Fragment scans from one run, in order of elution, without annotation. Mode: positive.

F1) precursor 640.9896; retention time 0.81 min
602.0182, 100
538.0405, 92
551.0858, 84
224.9793, 78
265.9435, 78
204.9662, 73
495.3564, 73
212.0416, 70
406.8745, 68
212.9128, 65
453.8319, 65
243.9154, 59
496.7285, 57
550.6924, 57

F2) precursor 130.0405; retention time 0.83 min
130.0389, 100
111.9686, 13
77.0020, 7
84.9539, 5
120.9614, 5

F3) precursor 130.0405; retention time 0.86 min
130.0399, 100
113.0172, 10
120.0228, 8
78.9892, 5
83.0843, 5
87.9351, 4
112.0260, 4
103.0325, 4
121.9536, 4
125.0023, 4
84.9604, 4
95.9388, 4

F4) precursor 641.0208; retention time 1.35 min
463.8710, 100
430.7046, 61
329.9568, 53
354.9828, 53
368.9408, 51
351.9960, 49
602.0322, 47
356.9961, 43
541.4498, 43
603.0271, 43
622.0365, 43
250.8582, 41
444.8109, 41
562.0146, 41

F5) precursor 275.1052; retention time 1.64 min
231.0795, 100
271.1852, 88
136.0785, 54
125.9592, 49
210.9601, 46
178.9661, 35
264.9290, 30

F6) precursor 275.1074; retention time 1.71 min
275.1093, 100
231.1177, 5
250.9903, 5
246.9842, 4
231.0548, 4
136.0069, 3
193.9276, 3
234.9501, 3
187.0541, 3
231.0739, 3
190.8869, 3
233.9126, 3
248.9211, 3

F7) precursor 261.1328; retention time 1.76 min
261.1295, 100
132.1008, 11
85.0291, 7
208.0983, 7
237.9966, 6
86.0978, 6
138.9095, 6
245.8879, 6
208.0614, 6
244.1180, 5
167.9549, 5
130.0497, 5
238.9515, 5
198.1096, 4

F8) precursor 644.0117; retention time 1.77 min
644.0080, 100
641.0038, 13
641.4978, 5
602.0172, 5
531.1777, 4
186.9615, 3
513.3384, 3
86.0713, 3
177.0205, 3
620.7295, 3
481.8225, 3
191.0290, 3
250.0778, 3
245.9098, 2

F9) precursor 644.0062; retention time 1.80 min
644.0077, 100
602.0254, 15
640.9913, 14
540.9988, 9
641.5056, 9
436.9369, 8
569.0242, 8
502.9977, 8
577.0091, 7
516.4708, 7
292.9362, 7
624.1502, 7
338.9027, 7
563.0071, 6

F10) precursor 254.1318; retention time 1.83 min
239.1487, 100
133.0852, 76
89.0586, 44
207.1216, 22
121.0836, 20
131.0664, 19
177.1165, 17
195.1176, 14
103.0355, 14
235.1150, 12
134.0931, 10
119.0680, 8
172.0094, 8
89.0396, 8

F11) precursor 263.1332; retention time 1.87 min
261.1278, 100
263.1345, 37
240.8635, 6
237.9757, 6
83.0878, 5
244.8848, 4
245.0882, 4
117.9373, 4
261.0764, 3
261.3137, 3
190.0831, 3
197.0129, 3
258.0290, 3

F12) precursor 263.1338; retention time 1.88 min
261.1287, 100
263.1346, 57
241.0078, 3
158.0784, 3
259.0010, 3
87.0426, 3
169.1204, 3
86.0975, 3
138.9899, 3
140.9857, 3
258.0213, 3
259.1223, 3
175.0491, 3
258.9117, 2

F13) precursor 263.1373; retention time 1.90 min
261.1313, 100
263.1340, 20
163.0251, 6
207.0094, 6
258.8965, 6
220.1236, 5
155.9807, 5
244.9806, 5
141.0134, 4
198.9807, 4
247.0545, 4
247.2393, 3

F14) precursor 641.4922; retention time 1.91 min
245.9329, 100
518.0043, 82
582.9488, 82
186.0475, 76
574.6891, 76
607.7407, 76
188.0789, 74
319.0060, 74
602.0582, 74
597.9509, 65
332.9389, 62
347.0281, 59
366.8776, 59
288.9366, 56

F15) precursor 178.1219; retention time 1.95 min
178.1197, 100
119.0501, 15
91.0530, 10
158.9557, 9
155.9699, 7
130.9645, 6
120.0503, 6
136.9281, 6
118.9194, 5

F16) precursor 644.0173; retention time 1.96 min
644.0096, 100
640.9970, 30
612.2757, 13
540.0251, 11
565.1091, 10
398.0868, 9
572.5818, 9
596.8860, 9
603.0194, 9
637.9734, 9
135.0247, 9
299.8653, 9
476.9521, 8
334.7536, 8

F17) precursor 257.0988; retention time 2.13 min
257.0984, 100
239.1494, 17
84.0551, 10
140.1077, 10
124.0391, 10
149.0084, 10
227.8404, 10
219.0473, 8
230.1852, 7
250.9308, 6

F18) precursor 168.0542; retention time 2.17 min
168.0533, 100
84.9607, 84
139.0505, 26
148.0594, 13
162.0056, 13
126.0430, 10
143.9939, 10
86.9640, 9
120.0278, 9
151.0953, 9
144.9810, 8
135.0411, 8
126.9716, 7
140.9548, 6

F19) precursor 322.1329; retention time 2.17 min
320.1382, 100
276.0525, 6
283.1623, 6
320.2224, 6
243.1001, 6
289.9359, 5
132.0661, 5
319.1348, 5
187.0213, 4
262.1379, 4
208.0628, 4
234.0679, 4
258.9565, 4
311.1039, 4

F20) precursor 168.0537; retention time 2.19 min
168.0541, 100
148.0558, 23
84.9601, 11
146.0414, 8
125.9855, 5
162.0076, 5
126.0430, 4
123.0420, 3
142.0441, 3
126.9700, 3
91.0223, 2
102.9691, 2
131.9746, 2
149.0354, 2

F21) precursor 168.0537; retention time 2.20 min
168.0536, 100
139.0509, 15
126.0434, 14
162.0066, 8
117.0354, 6
102.9701, 5
148.0546, 4
152.9996, 4
95.0256, 4
84.9589, 4
104.0305, 4
132.9947, 3
125.9855, 3
140.9803, 3

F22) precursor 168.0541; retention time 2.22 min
168.0532, 100
126.0420, 40
139.0531, 31
148.0559, 25
125.9850, 13
112.9817, 12
162.0083, 9
95.0293, 9
117.0349, 8
133.0313, 7
115.0095, 7
163.0217, 7
89.0620, 6
139.9797, 5

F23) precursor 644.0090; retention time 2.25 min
644.0093, 100
641.0100, 17
602.0240, 12
288.9567, 11
504.4165, 10
143.0650, 10
210.9714, 10
388.0258, 10
183.0691, 9
582.0058, 9
201.0183, 9
453.1646, 8
455.0385, 8
475.7788, 8

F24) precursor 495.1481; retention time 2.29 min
495.1463, 100
375.2022, 12
493.1347, 11
149.0755, 11
465.7354, 10
346.1806, 8
493.2345, 8
387.3774, 8
103.0370, 8
201.0701, 7
303.9038, 6
360.7686, 6
396.0846, 6
479.2278, 6

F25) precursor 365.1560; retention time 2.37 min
363.1604, 100
365.1562, 35
305.1562, 5
306.1610, 1

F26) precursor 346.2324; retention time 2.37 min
327.2004, 100
133.0849, 41
89.0592, 34
328.2022, 32
177.1117, 17
329.2038, 6
221.1365, 6
344.2264, 5
134.0897, 3
283.1765, 3
239.1472, 3
90.0628, 2
183.0767, 1
178.1142, 1

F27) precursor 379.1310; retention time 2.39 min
379.1344, 100
377.1389, 56
291.1101, 17
219.9332, 8
115.9610, 7
170.1407, 6
355.2077, 6
265.0904, 6
177.0390, 6
321.1370, 5
177.0108, 5
366.9978, 4
181.0362, 4
214.0191, 4

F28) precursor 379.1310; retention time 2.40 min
377.1411, 100
379.1295, 39
319.1377, 10
275.1092, 5
231.0911, 3
344.1862, 3
177.0474, 3
259.0866, 3
321.1310, 3
277.0881, 3
339.2289, 3
290.8822, 3
227.0644, 2
164.0714, 2

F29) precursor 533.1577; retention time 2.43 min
437.2354, 100
533.1615, 32
438.2458, 14
453.2105, 12
197.0552, 7
354.0966, 7
371.0016, 7
322.1357, 6
516.9111, 5
440.2381, 5
517.2151, 5
95.0500, 5
348.2511, 4
140.0711, 4

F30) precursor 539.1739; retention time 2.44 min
539.1740, 100
419.2238, 14
537.2469, 4
163.0357, 4
491.1730, 3
384.1603, 3
451.9947, 3
124.9947, 3
142.9343, 3
213.0915, 3
511.7308, 3
338.9706, 2
537.1662, 2
228.0220, 2

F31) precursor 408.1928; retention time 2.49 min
408.1890, 100
363.1630, 29
231.0808, 10
329.1174, 7
349.0763, 7
213.9576, 6
325.9678, 6
378.0003, 5
396.9267, 5
161.1430, 5
404.6749, 5
399.0031, 5
255.9157, 4
367.1775, 4

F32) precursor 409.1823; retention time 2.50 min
409.1829, 100
407.1878, 99
407.1171, 4
305.9724, 2
365.1761, 2
277.0855, 2
349.1862, 1
358.0133, 1
360.9860, 1
363.1602, 1
406.7995, 1
271.0258, 1
304.1437, 1
108.0416, 1

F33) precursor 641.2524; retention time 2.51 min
371.2272, 100
133.0845, 15
372.2308, 15
89.0597, 14
271.0302, 13
156.0097, 10
177.1104, 7
221.1372, 4
327.2080, 3
283.1718, 2
373.2337, 2
265.1632, 2
272.0343, 2
178.1149, 2

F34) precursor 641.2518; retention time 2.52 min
371.2266, 100
133.0851, 23
372.2308, 16
89.0589, 13
271.0296, 10
156.0117, 10
177.1126, 9
373.2297, 3
221.1411, 3
327.2027, 2
273.0256, 2
87.0428, 2
284.1733, 1
283.1693, 1

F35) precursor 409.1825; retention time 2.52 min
407.1887, 100
409.1841, 19
349.1819, 12

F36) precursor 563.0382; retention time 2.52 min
293.0129, 100
481.2584, 20
294.0135, 12
271.0281, 11
295.0089, 8
311.0222, 7
363.0062, 4
292.9555, 3
156.0122, 3
272.0308, 3
242.0944, 2
482.2642, 2
312.0251, 2
313.0165, 2

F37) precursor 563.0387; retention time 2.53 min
293.0132, 100
481.2637, 20
482.2641, 18
295.0087, 10
294.0123, 9
311.0233, 9
312.0249, 3
156.0036, 3
271.0281, 2
516.0645, 2
241.0904, 2
218.7946, 2
189.0457, 2
344.9407, 2

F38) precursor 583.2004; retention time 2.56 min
583.2020, 100
463.2494, 31
483.2718, 9
481.2610, 7
464.2596, 6
393.1169, 5
581.2003, 5
350.8817, 5
461.5096, 5
482.2677, 5
133.0856, 5
440.9226, 5
219.0137, 4
178.0895, 4

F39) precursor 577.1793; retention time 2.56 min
481.2629, 100
577.1808, 46
482.2615, 31
495.2336, 10
295.1093, 9
251.0794, 9
207.0484, 8
183.0253, 7
285.0612, 7
404.6805, 7
422.9373, 7
233.0468, 6
530.4738, 6
512.2272, 5

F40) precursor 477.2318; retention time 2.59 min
477.2249, 100
405.1710, 14
311.1197, 11
424.6697, 9
209.0838, 9
133.1015, 8
231.0575, 8
251.0750, 8
339.1464, 8
333.1170, 8
353.8569, 8
187.9571, 7
418.2447, 6
219.0625, 6

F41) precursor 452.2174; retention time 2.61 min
452.2180, 100
349.1796, 10
184.9423, 8
407.1980, 6
290.7971, 6
253.0896, 6
308.0169, 5
354.2811, 5
308.1403, 5
345.1443, 5
434.0758, 5
363.0364, 5
277.1140, 5
345.2631, 5

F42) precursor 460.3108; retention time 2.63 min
460.3108, 100
415.2541, 31
133.0868, 19
416.2567, 15
103.0412, 9
439.2151, 8
89.0582, 7
425.4883, 6
97.9879, 5
316.1172, 5
205.0706, 5
86.0940, 5
133.0312, 4
177.1152, 4

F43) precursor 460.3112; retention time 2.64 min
460.3129, 100
415.2561, 43
133.0864, 19
147.0658, 14
443.2198, 14
416.2629, 12
177.1126, 11
161.0424, 10
265.1174, 10
377.0332, 10
113.0535, 8
425.4626, 8
133.9711, 8
222.0699, 8

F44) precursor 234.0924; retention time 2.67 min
234.0938, 100
205.0942, 36
139.0493, 28
161.0607, 28
163.0245, 15
181.0640, 14
183.0817, 11
206.0916, 10
212.0778, 10
218.0260, 10
140.9866, 9
207.0495, 9
162.0647, 9
179.0165, 8

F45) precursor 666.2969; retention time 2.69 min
569.3141, 100
570.3134, 31
622.0097, 8
622.0434, 8
569.2244, 5
597.1853, 5
509.9372, 5
433.1742, 5
216.1320, 5
485.6907, 4
340.9712, 4
292.0799, 4
303.1092, 4
525.2842, 4

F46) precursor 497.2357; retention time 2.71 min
497.2368, 100
495.2411, 93
393.2074, 4
239.1172, 2
427.7205, 2
408.1992, 2
476.1806, 2
331.1069, 2
363.1690, 2
307.1854, 2
475.9846, 2
93.0435, 1
133.0810, 1
407.1994, 1

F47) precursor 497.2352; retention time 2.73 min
497.2351, 100
495.2407, 90
495.1616, 3
437.2358, 2
331.1695, 2
345.0475, 1
299.0861, 1
190.1579, 1
363.1610, 1
495.0904, 1
249.1131, 1
407.1789, 1
319.1286, 1
491.3262, 1

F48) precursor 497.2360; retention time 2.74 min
495.2420, 100
497.2395, 14
437.2336, 12
438.2414, 3

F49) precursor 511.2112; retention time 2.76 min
509.2213, 100
511.2134, 59
451.2157, 19
393.2084, 9
147.1157, 9
509.1600, 9
175.0661, 7
139.0204, 6
463.6537, 6
157.0217, 6
215.1144, 6
262.1516, 6
265.0085, 6
467.0210, 6

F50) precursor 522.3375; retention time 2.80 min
503.3058, 100
520.3324, 88
133.0850, 48
89.0591, 42
504.3093, 23
177.1111, 22
221.1374, 7
505.3136, 5
522.3395, 5
459.2801, 4
265.1630, 4
87.0439, 3
309.1896, 3
134.0875, 3

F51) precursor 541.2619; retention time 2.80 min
541.2620, 100
539.2661, 48
495.2535, 2
508.2579, 2
309.0302, 1
152.1593, 1
539.1951, 1
183.0732, 1
301.0087, 1
187.1139, 1
187.0520, 1
341.0693, 1
528.6589, 1
267.1134, 1

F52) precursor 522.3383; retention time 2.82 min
503.3058, 100
520.3318, 87
89.0592, 46
133.0851, 46
504.3087, 23
177.1110, 19
221.1379, 7
522.3389, 5
505.3096, 5
265.1621, 4
87.0439, 4
134.0882, 3
309.1890, 3
459.2775, 2

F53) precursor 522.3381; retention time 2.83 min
503.3060, 100
520.3324, 96
133.0852, 46
89.0594, 39
177.1107, 22
504.3081, 20
221.1363, 7
505.3101, 6
522.3365, 6
265.1634, 4
134.0879, 3
459.2784, 3
309.1883, 3
283.1739, 3

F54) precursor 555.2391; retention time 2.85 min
553.2490, 100
555.2335, 53
495.2472, 7
366.1448, 6
497.1596, 5
388.9936, 5
424.9686, 5
289.1676, 5
423.2163, 4
261.1465, 4
523.2072, 4
160.1743, 4
495.1077, 4
453.1924, 4

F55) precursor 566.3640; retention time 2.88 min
564.3587, 100
547.3325, 64
133.0852, 37
89.0593, 32
548.3348, 18
177.1112, 14
566.3648, 6
549.3380, 4
221.1369, 3
87.0434, 3
265.1635, 2
131.0690, 2
134.0884, 2
353.2155, 2

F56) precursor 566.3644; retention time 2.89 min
564.3585, 100
547.3317, 62
133.0851, 24
89.0593, 20
548.3352, 15
177.1116, 11
566.3641, 6
221.1370, 4
549.3373, 3
87.0437, 2
265.1640, 2
309.1896, 2
503.3036, 2
134.0880, 1

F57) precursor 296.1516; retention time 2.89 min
296.1483, 100
294.1431, 33
133.0827, 7
279.1022, 7
221.1849, 7
241.1199, 7
197.0800, 6
271.9426, 6
89.0592, 6
280.1015, 5
219.0815, 5
191.0158, 5
145.0167, 5
237.2321, 5

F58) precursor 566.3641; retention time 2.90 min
564.3588, 100
547.3320, 64
133.0852, 25
89.0593, 22
548.3345, 15
177.1114, 12
566.3647, 6
549.3387, 4
221.1371, 4
87.0437, 3
134.0884, 2
265.1631, 2
503.3083, 2
309.1872, 2

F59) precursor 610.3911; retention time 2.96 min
608.3851, 100
591.3580, 45
133.0854, 25
89.0594, 21
592.3626, 14
177.1109, 11
610.3901, 7
221.1365, 3
593.3631, 3
87.0441, 3
134.0887, 2
265.1620, 2
131.0684, 1
90.0636, 1

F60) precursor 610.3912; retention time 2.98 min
608.3851, 100
591.3573, 49
133.0851, 28
89.0593, 28
592.3625, 15
177.1118, 13
610.3902, 7
593.3646, 4
87.0438, 3
134.0883, 2
175.0961, 2
221.1383, 2
265.1652, 2
90.0631, 1

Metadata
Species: Homo sapiens
Instrument: maXis impact HD
Preparation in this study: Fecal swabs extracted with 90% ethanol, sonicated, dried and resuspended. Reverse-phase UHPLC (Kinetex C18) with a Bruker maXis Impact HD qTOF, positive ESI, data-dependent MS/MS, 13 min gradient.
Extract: 90% ethanol-water
Method: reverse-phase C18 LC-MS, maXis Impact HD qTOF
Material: stool (fecal swab)
Title: American Gut Phase 1 - Metabolomics
Accession: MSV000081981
